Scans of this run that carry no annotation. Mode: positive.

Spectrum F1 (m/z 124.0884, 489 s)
97.0560:25 124.0886:100

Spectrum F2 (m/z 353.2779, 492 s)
123.1174:23 183.1263:10 198.9104:20 241.2195:26 249.0767:28 331.3054:100 351.3445:33

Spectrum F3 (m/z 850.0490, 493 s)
189.1128:8 238.9596:8 245.9253:7 276.1254:7 276.9742:7 337.9370:9 370.9967:6 439.9817:9 675.9903:9 807.8653:7 808.0034:100 808.9154:10 809.0124:26 850.0570:60

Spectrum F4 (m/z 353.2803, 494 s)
139.1421:15 218.1036:8 218.9526:12 290.8270:13 293.2078:10 295.1096:17 313.1464:12 314.3026:13 331.3028:100 332.3041:29 349.3126:15 351.1984:13 351.2552:12 353.2768:32

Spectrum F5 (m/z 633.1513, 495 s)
124.0911:19 223.0666:34 225.0417:15 274.0809:16 285.0186:19 286.0049:25 287.0078:21 357.0809:14 373.1043:26 447.1274:18 448.1053:15 545.3472:13 553.3172:14 633.1479:100

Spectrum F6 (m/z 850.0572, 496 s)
232.9512:14 286.1418:13 299.9257:18 319.8872:16 339.9372:18 543.8975:15 593.9892:11 655.9827:11 675.9824:38 676.9972:14 696.0015:16 807.8096:12 807.9943:100 809.0085:22

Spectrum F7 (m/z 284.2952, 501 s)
198.1080:64 200.0374:68 200.8528:45 202.8753:53 209.0817:89 228.2364:100 262.8886:49 279.9160:32

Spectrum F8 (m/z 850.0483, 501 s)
155.9796:8 185.9481:9 238.9706:9 246.9214:9 268.9262:8 433.2883:8 543.9991:10 635.9769:9 675.9699:22 695.8770:9 807.8999:15 808.0085:100 808.9901:13 815.0402:9

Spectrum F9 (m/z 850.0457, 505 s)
207.1768:11 243.9453:8 245.9382:9 284.0908:7 543.9578:10 655.9948:7 675.9815:11 725.1458:7 807.8415:9 807.9405:15 808.0007:100 808.6896:10 808.9931:11 850.0391:23

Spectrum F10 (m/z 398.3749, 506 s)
100.0765:6 109.1044:5 111.0915:3 125.0975:4 128.1132:3 151.1497:3 158.1120:5 167.1442:4 170.1227:3 240.2358:4 321.2625:4 321.3160:15 338.3409:100 339.3414:32

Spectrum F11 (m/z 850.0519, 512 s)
183.9619:7 200.8546:8 211.8593:7 236.9601:16 248.9154:7 352.9582:7 494.4525:7 497.2243:7 552.0101:8 619.5107:15 675.9865:17 808.0035:100 809.0204:37 850.0407:34

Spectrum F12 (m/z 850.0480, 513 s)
245.9408:8 248.9153:11 299.8056:7 415.1685:10 563.7222:8 563.9568:9 571.2052:9 676.9825:9 739.3723:7 807.7486:7 807.9184:10 808.0018:100 809.0054:27 850.0477:41

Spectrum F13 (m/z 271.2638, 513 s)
95.0843:8 97.1034:5 129.0874:2 145.1200:7 149.1379:5 181.1546:4 184.8920:6 223.1751:3 239.2335:3 253.1193:5 269.1280:4 271.2666:100

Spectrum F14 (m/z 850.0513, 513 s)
95.0876:5 177.1587:5 328.9662:8 471.9543:6 543.9579:8 675.9792:9 737.3099:7 807.8549:7 807.9088:10 807.9997:100 808.7792:7 808.9730:8 809.0007:10 850.0500:29

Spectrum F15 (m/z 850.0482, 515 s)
204.0455:10 231.0842:9 299.2644:9 317.9308:11 563.9785:8 564.0059:10 655.9788:10 675.9785:18 677.9513:9 681.2604:8 767.3546:8 807.9984:100 809.0174:17 850.0372:49

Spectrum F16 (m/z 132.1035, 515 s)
86.0901:10 121.9628:10 132.1007:100

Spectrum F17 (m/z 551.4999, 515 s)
95.0810:7 123.1133:7 154.0861:6 188.9212:5 207.2097:3 262.8523:5 282.3045:5 318.1639:4 371.0268:4 381.2928:4 435.4057:4 511.2942:6 513.4569:4 551.4995:100

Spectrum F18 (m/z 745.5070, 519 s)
109.0718:3 123.1157:3 194.9718:7 195.0035:100 196.0071:3 245.2430:3 312.7722:3 349.2621:4 401.1403:3 437.1861:3 551.4935:10 573.4933:6 743.3965:3 745.5073:57

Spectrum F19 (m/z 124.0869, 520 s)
123.0938:12 124.0532:4 124.0881:100

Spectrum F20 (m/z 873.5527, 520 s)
321.1467:4 405.1346:6 510.4290:4 617.3209:11 618.3044:3 619.3228:3 631.3345:8 645.3397:9 646.3571:3 659.3641:6 660.3627:3 709.3228:4 765.4030:3 873.5588:100

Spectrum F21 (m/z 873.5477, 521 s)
103.0717:12 272.2010:9 299.2306:7 318.8793:7 406.1239:5 528.4648:7 617.3066:21 618.3187:6 656.3961:8 659.2263:5 707.1592:8 821.4410:6 829.9567:7 873.5543:100

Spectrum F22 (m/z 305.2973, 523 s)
183.1131:7 187.0883:5 303.1582:11 305.2980:100

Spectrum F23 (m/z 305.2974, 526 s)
274.2424:90 290.2654:100

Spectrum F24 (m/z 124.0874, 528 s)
123.0889:21 124.0877:100 124.3473:2

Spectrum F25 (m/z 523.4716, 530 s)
109.0987:27 127.1467:22 185.1479:17 225.0557:12 225.2048:15 268.9946:23 315.7928:12 351.2961:14 480.4489:11 485.9626:19 504.5140:18 520.5685:13 521.6938:13 523.4645:100

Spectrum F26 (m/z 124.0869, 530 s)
119.3399:8 124.0887:100

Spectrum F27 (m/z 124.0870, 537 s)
123.9574:6 124.0337:9 124.0862:100 124.2751:2

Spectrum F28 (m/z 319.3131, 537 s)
317.1154:60 317.2020:100 317.2833:96

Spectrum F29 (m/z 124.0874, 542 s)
123.0890:26 124.0393:10 124.0865:100 124.3211:4

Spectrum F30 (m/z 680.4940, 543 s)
251.0440:11 327.0798:16 383.1424:23 439.2029:35 495.2619:30 496.2697:10 551.3243:22 552.3345:20 607.2253:9 607.3226:9 607.4037:25 663.4512:100 664.4465:42 665.4344:9

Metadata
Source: Staphylococcus pasteuri
MS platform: maXis
Material: bacterial culture supernatant extract
Extract: methanol
Medium: Tryptic Soy Broth
Setting: healthy human skin isolate
Project: Staphylococcus healthy skin isolates
Accession: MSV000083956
